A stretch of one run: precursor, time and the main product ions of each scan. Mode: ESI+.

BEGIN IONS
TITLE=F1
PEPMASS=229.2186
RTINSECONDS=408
81.0757 17
83.0434 6
83.0902 8
85.1082 16
89.0666 8
93.0763 9
95.0912 6
97.0666 7
97.1057 8
103.0775 26
111.0770 7
113.0941 7
117.0993 18
119.0240 9
131.1101 7
173.1515 9
187.1680 10
191.1669 10
192.1824 6
204.9780 9
211.2021 8
225.9691 10
229.2183 100
END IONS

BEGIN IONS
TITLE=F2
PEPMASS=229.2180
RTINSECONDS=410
83.0907 5
85.1071 6
89.0420 7
89.0634 9
95.0900 5
97.0681 7
97.1170 8
99.1198 7
101.0625 5
103.0817 16
107.0732 3
109.1048 4
111.0720 5
117.0964 4
121.1119 5
123.1137 5
146.9654 3
154.9914 4
158.1679 5
163.1551 4
164.0130 3
167.1830 3
173.1580 4
194.1117 4
214.1085 5
229.2187 100
END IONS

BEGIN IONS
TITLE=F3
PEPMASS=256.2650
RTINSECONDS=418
83.0919 11
85.0650 4
85.1065 5
95.0898 9
97.0671 6
97.1053 10
102.0975 6
109.1037 9
111.0862 10
113.0978 7
115.0772 6
121.1004 4
123.1204 7
124.1241 4
125.1049 14
126.0364 5
129.0998 4
137.1404 10
149.1308 8
150.1385 6
153.1304 10
163.1509 6
188.0055 7
196.1105 4
198.1369 5
219.2118 19
237.2218 28
256.2661 100
END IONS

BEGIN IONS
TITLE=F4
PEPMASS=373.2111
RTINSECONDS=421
107.0892 4
109.1066 6
122.0441 10
131.0052 6
160.1279 6
181.0588 4
205.1920 5
224.0012 4
267.1488 4
295.9092 5
301.2056 4
313.2531 6
325.2038 5
340.1741 4
350.2539 9
359.2023 4
365.3059 6
367.1840 4
371.2222 3
371.2647 13
371.3580 4
373.2147 100
END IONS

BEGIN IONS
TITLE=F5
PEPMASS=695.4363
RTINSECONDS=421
209.0518 3
338.6522 2
367.0475 2
367.1957 100
368.1977 20
369.1964 6
372.7863 2
385.2013 7
386.2074 2
516.5059 2
551.4863 2
552.5291 11
553.5366 3
553.5629 3
693.5724 2
END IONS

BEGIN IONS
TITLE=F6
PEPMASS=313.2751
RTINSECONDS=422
81.0756 10
83.0894 15
85.1071 6
109.0892 9
111.1114 7
187.1684 5
194.0994 5
260.1496 7
269.1932 5
272.8743 5
275.1108 6
313.2796 100
END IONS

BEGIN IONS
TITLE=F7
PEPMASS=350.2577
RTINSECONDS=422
83.0899 4
85.0723 4
85.1078 5
107.0475 4
109.1046 3
112.0324 7
125.1411 4
131.0041 11
131.0865 4
149.0151 7
165.7938 4
167.0240 4
223.0471 6
231.1425 7
231.2864 4
238.0891 6
261.0815 4
290.8264 4
295.1959 10
313.2039 15
313.2736 11
314.2892 9
315.2163 4
315.2776 4
331.2134 22
331.2785 5
333.2191 6
350.2567 100
END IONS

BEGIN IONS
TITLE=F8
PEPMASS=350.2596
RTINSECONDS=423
81.0737 19
131.0032 15
167.0240 26
184.0832 26
190.9933 17
199.1409 22
231.1364 25
250.1517 21
264.2723 22
321.1003 23
329.9248 21
331.2127 90
331.3025 38
332.2065 14
348.3258 15
350.2636 100
END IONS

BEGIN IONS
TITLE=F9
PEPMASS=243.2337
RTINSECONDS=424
75.0489 8
83.0890 4
85.1073 29
86.1117 6
95.0901 11
97.0641 4
99.1055 6
101.0597 5
107.0895 6
111.1201 4
114.9568 4
117.0626 6
117.0925 9
139.0122 5
139.1104 6
140.1190 6
141.1672 4
149.1362 4
153.1326 5
155.0794 6
167.1404 4
191.1886 6
192.1516 5
201.1129 4
221.0819 5
223.2121 15
241.1984 4
243.2352 100
END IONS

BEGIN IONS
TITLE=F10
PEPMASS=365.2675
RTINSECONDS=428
130.0611 5
158.9937 4
197.0898 5
200.9958 4
218.8975 5
222.0828 9
239.0437 5
243.0293 5
272.8878 11
305.2495 5
319.1982 4
326.1508 6
335.1890 4
335.2200 5
337.2065 36
343.2311 4
347.2188 4
349.1109 4
357.2137 5
363.2542 4
363.2899 6
363.3181 4
365.2634 100
END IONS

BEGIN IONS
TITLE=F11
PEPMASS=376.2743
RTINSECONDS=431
83.0874 10
93.0173 8
112.0905 9
126.9849 8
131.0036 16
142.9819 8
149.0215 13
149.0687 8
213.0295 9
235.1413 14
244.1210 9
246.1541 14
247.2026 10
248.9461 8
265.2369 8
273.9660 10
326.2785 11
330.2255 9
330.2514 8
331.0522 9
332.2227 12
333.1640 10
339.2176 8
340.2367 16
340.2829 8
355.2287 13
357.2935 9
376.2767 100
END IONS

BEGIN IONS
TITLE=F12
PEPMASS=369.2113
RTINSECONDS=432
81.0749 22
86.0628 10
95.0944 10
102.9894 12
105.0710 18
132.0136 28
141.0964 12
146.1149 14
148.0652 11
163.0750 11
169.0563 9
185.0589 9
193.2023 11
217.0747 16
231.0914 9
247.9351 12
271.9281 11
272.1914 14
289.1460 11
309.1375 11
324.1815 16
341.1948 13
367.2554 11
367.3250 12
367.3847 12
369.2149 100
END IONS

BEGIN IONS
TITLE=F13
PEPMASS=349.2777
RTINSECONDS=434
184.0716 6
198.0324 10
205.1625 7
222.9830 7
264.2641 8
279.9024 10
281.2696 6
293.2093 8
301.1028 9
315.9008 14
316.0338 5
319.1599 6
327.9292 5
343.2367 6
347.2081 6
347.3459 8
349.2755 100
END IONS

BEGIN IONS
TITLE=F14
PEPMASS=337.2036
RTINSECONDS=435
84.0580 40
100.0768 28
123.1214 33
140.9813 53
153.0243 40
155.1065 50
157.0110 55
168.0566 40
168.8700 33
174.0296 50
182.9869 43
186.9923 42
191.0025 47
199.0825 53
213.0092 52
226.0473 100
247.9935 43
250.0474 43
264.2611 30
267.0851 60
270.1064 35
279.2287 52
291.2040 30
332.0909 30
335.0950 27
END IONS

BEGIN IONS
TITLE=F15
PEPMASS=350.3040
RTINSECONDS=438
81.0755 6
184.0720 6
206.1719 5
207.0998 4
208.2086 7
211.1101 6
236.2417 15
237.2405 6
290.1479 8
325.2110 6
347.2777 5
350.3035 100
END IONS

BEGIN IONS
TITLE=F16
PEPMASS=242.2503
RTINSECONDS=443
80.9330 24
110.0605 38
111.1203 22
201.9250 52
212.9571 21
242.2510 100
END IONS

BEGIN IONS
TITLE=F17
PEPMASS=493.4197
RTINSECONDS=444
89.0649 7
116.9824 9
131.0045 9
144.9571 8
149.0143 10
187.1378 10
195.1370 10
196.1503 10
205.1470 23
207.0556 9
213.1016 9
228.9613 10
233.9931 10
279.2804 11
311.2522 13
334.2677 8
334.6826 8
335.2684 43
336.2768 100
336.3688 9
336.7404 11
336.7789 27
337.2878 17
356.2766 9
373.2638 9
410.1962 8
455.2788 9
457.3248 8
END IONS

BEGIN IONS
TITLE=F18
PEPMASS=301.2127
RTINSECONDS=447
85.0830 1
86.0721 1
86.1149 1
89.0639 1
98.1068 1
103.0783 2
121.0941 1
125.1335 1
126.1004 1
135.1201 1
150.1398 1
165.1088 1
171.1515 1
183.1763 1
196.1703 1
214.2675 1
220.2040 1
221.2241 1
233.9202 1
239.2379 1
240.2421 5
242.1318 1
258.2520 11
259.2569 2
275.2609 3
276.2639 6
277.2643 1
301.2126 100
END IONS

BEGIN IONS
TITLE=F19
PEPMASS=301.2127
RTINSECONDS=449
83.0895 4
85.1068 1
88.0900 2
97.1068 1
101.0633 2
137.1340 2
138.1379 1
145.1207 2
151.1496 1
164.1548 3
168.1505 2
239.2353 3
240.2430 12
243.0240 1
257.2527 5
258.1561 2
258.2503 22
259.2515 3
261.2237 1
263.7881 1
264.2353 1
273.1194 1
275.2693 2
276.2626 8
277.2670 1
282.2565 1
297.6857 2
301.2124 100
END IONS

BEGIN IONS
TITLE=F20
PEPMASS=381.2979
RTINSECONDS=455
111.1302 10
140.9877 12
142.9977 9
153.9982 7
161.0192 10
167.0378 12
171.0273 7
173.0153 8
187.0097 16
190.0165 7
195.0678 11
198.9991 8
203.0232 15
215.0138 8
219.0655 7
227.0496 9
337.1634 11
338.3478 19
339.1770 28
339.2203 7
357.1931 22
358.2010 14
359.1745 11
360.1912 8
379.1900 8
379.2756 20
379.3236 7
381.2976 100
END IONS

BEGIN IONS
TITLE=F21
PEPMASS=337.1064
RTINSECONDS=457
88.9558 10
100.0722 6
107.9702 6
149.1416 5
151.1509 8
157.0172 9
163.1404 6
179.0714 5
184.8866 8
253.1424 5
259.0927 5
281.1094 5
295.2683 5
299.1232 4
331.9919 12
335.1380 4
337.1061 100
END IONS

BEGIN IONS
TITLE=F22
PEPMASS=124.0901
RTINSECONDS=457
81.0722 5
115.9685 4
124.0906 100
END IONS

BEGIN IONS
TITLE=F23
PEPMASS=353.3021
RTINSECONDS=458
99.0635 5
127.0933 4
148.0920 5
155.1270 5
184.0819 8
188.0839 4
208.2182 8
250.9657 5
294.9919 4
305.2500 6
308.1707 6
308.8969 5
331.3142 16
331.4068 6
336.9008 4
336.9267 4
350.0774 5
351.2554 15
351.2879 29
353.3027 100
END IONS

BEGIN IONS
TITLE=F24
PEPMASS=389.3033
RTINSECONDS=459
124.1279 4
161.1116 3
183.1768 5
210.9864 4
227.1555 3
265.2591 5
269.8400 6
349.1833 3
361.3554 5
386.1856 3
387.2008 11
389.3044 100
END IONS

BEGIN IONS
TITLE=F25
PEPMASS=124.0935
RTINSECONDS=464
83.0636 5
84.0473 4
115.9646 4
116.9782 3
124.0916 100
END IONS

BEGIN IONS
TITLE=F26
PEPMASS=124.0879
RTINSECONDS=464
81.0506 4
107.1478 4
115.9696 5
116.9783 4
124.0912 100
END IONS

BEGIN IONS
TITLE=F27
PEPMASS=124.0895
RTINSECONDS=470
83.0606 9
102.9730 4
116.9743 4
124.0906 100
END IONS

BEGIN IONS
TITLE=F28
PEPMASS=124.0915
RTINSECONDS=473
80.0602 14
107.0637 8
115.9661 10
124.0902 100
END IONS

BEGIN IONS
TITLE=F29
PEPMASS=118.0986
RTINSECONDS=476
76.9372 100
94.9486 48
END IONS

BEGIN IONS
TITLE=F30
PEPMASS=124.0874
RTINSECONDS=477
92.9523 6
116.9773 6
124.0893 100
END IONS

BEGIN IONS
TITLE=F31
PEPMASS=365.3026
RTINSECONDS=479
90.9792 2
119.0902 3
123.1199 3
158.9673 4
184.0762 2
184.8977 2
191.1899 2
226.9512 2
240.9861 2
266.8422 3
270.1197 2
285.3099 2
320.8509 3
327.1562 3
336.9991 2
349.3477 2
363.2011 3
363.2342 3
363.3374 2
365.3022 100
END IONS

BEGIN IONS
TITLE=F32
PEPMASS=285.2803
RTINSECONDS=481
79.0594 7
81.0749 8
83.0928 6
89.0639 13
95.0902 8
97.1067 7
99.1248 11
101.0628 13
103.0812 15
109.1056 6
117.0924 7
125.0832 9
135.1203 14
139.1152 8
143.1090 6
153.1319 17
163.1553 8
171.1283 8
179.9839 6
181.1558 8
191.1819 10
210.1882 6
215.1930 9
220.8676 8
229.2200 6
244.1429 7
261.8959 12
285.2816 100
END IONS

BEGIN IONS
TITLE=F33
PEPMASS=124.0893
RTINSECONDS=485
80.0561 3
116.9755 3
124.0912 100
END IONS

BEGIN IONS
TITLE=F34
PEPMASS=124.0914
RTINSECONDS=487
83.0646 6
84.0582 3
107.0652 2
115.9700 4
116.9771 2
124.0913 100
END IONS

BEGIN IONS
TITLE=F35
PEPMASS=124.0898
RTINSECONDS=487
80.0544 4
83.0651 3
124.0898 100
END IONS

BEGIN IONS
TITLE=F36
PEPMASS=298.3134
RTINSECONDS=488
140.1064 7
184.8930 14
185.8887 9
195.1207 9
215.0687 7
233.0301 6
252.8833 9
253.8495 8
256.8467 5
298.3099 100
END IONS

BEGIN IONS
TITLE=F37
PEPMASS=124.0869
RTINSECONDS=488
116.9797 4
124.0906 100
END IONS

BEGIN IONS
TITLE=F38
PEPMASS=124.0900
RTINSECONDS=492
83.0683 8
84.0491 2
96.0834 3
116.9778 8
122.0260 3
124.0912 100
END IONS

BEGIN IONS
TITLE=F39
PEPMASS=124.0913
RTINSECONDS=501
83.0635 2
115.9634 2
124.0909 100
END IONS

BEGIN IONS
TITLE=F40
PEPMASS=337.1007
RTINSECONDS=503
112.0938 100
173.1139 63
175.1531 57
192.1840 49
279.1173 63
303.3089 54
319.0880 49
335.1493 49
335.1782 91
END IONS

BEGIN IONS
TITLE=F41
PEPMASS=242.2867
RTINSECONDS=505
85.1063 8
107.9692 6
118.9588 17
192.8784 6
202.0521 7
226.1134 7
238.9200 11
242.2868 100
END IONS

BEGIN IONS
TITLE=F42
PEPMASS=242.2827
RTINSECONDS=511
85.1068 100
136.9905 88
139.1167 64
183.0882 55
226.1773 58
END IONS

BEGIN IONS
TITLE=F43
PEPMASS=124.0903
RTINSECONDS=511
97.0795 1
103.9568 1
109.1201 1
115.9679 3
116.9739 1
124.0905 100
END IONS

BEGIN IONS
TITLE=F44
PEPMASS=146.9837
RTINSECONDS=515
89.9162 8
104.0498 8
121.9692 6
122.9594 10
123.9683 100
129.0361 5
133.9623 36
146.9826 31
END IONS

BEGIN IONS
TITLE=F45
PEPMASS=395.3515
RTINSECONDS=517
90.9805 26
91.0426 7
114.0926 5
158.9447 5
161.0044 7
184.8933 14
190.9014 7
217.1071 6
226.9544 11
252.9649 7
259.0818 6
263.8179 6
274.2553 7
286.0174 6
328.2265 5
357.1444 5
365.8221 8
370.1787 6
375.8106 6
393.0244 5
393.1963 6
395.3511 100
END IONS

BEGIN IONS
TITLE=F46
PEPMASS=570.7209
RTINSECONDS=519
147.1161 8
182.0545 7
227.8358 7
252.2869 7
264.2700 7
275.7407 6
282.2863 20
285.8150 6
300.2631 8
300.2867 14
310.3062 14
311.3069 10
336.9224 11
369.7953 8
407.1091 8
429.2823 6
488.7216 12
519.5110 7
534.5283 8
550.5195 6
552.4940 9
552.5362 16
553.5323 13
567.2465 11
567.3721 8
568.4551 6
568.5690 39
570.7247 100
END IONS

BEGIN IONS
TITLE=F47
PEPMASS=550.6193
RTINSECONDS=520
95.0898 5
107.9709 5
162.9112 8
169.0115 4
184.8940 5
190.9027 6
233.1862 4
234.1289 4
262.2540 4
280.2822 6
292.2122 4
298.3521 5
316.8460 4
383.1448 4
384.7490 4
477.4518 5
484.9841 4
487.3073 4
512.1307 4
516.4777 5
526.2645 4
536.5139 4
547.3360 9
547.3907 6
547.4683 7
548.4562 4
548.6135 5
550.6249 100
END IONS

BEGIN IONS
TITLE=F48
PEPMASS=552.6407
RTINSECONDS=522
80.9472 5
117.0951 5
159.1147 5
184.8915 7
190.8887 5
203.1763 6
212.1511 7
220.9101 7
252.2770 8
255.1972 5
263.2201 5
265.2747 5
282.2801 13
287.8167 7
290.8586 8
296.3327 5
318.2115 5
323.2506 6
344.7721 6
396.7764 6
403.7737 5
446.9848 5
461.9832 6
475.4334 5
536.5244 11
548.9454 5
550.4807 10
550.6336 100
END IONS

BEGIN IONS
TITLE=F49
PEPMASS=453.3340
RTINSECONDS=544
80.9549 7
95.0894 6
161.0069 6
165.1673 4
184.8894 6
187.0381 76
188.0173 5
188.0388 15
205.0517 6
209.0797 5
216.9228 8
225.1767 9
242.8448 6
255.2072 4
275.1544 5
283.0718 7
284.8145 21
284.8382 10
285.8215 5
286.9898 5
302.8210 10
322.8074 5
371.1682 7
385.3041 6
387.3018 6
436.3486 5
436.4068 9
453.3320 100
END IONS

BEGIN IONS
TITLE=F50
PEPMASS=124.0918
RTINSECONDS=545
83.0657 4
101.9519 1
108.0656 1
124.0907 100
END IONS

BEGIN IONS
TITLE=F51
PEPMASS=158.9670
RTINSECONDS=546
90.9810 100
117.9620 4
119.0114 3
END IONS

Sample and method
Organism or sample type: Homo sapiens
Instrument: impact
Study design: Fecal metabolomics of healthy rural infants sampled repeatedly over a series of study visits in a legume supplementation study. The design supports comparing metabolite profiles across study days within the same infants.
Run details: material: feces; method: C18 reverse phase, ESI positive, Maxis Impact HD; extract: ethanol-water (9:1); time: day 2; clinical group: healthy
Project: Malawi Legume Study
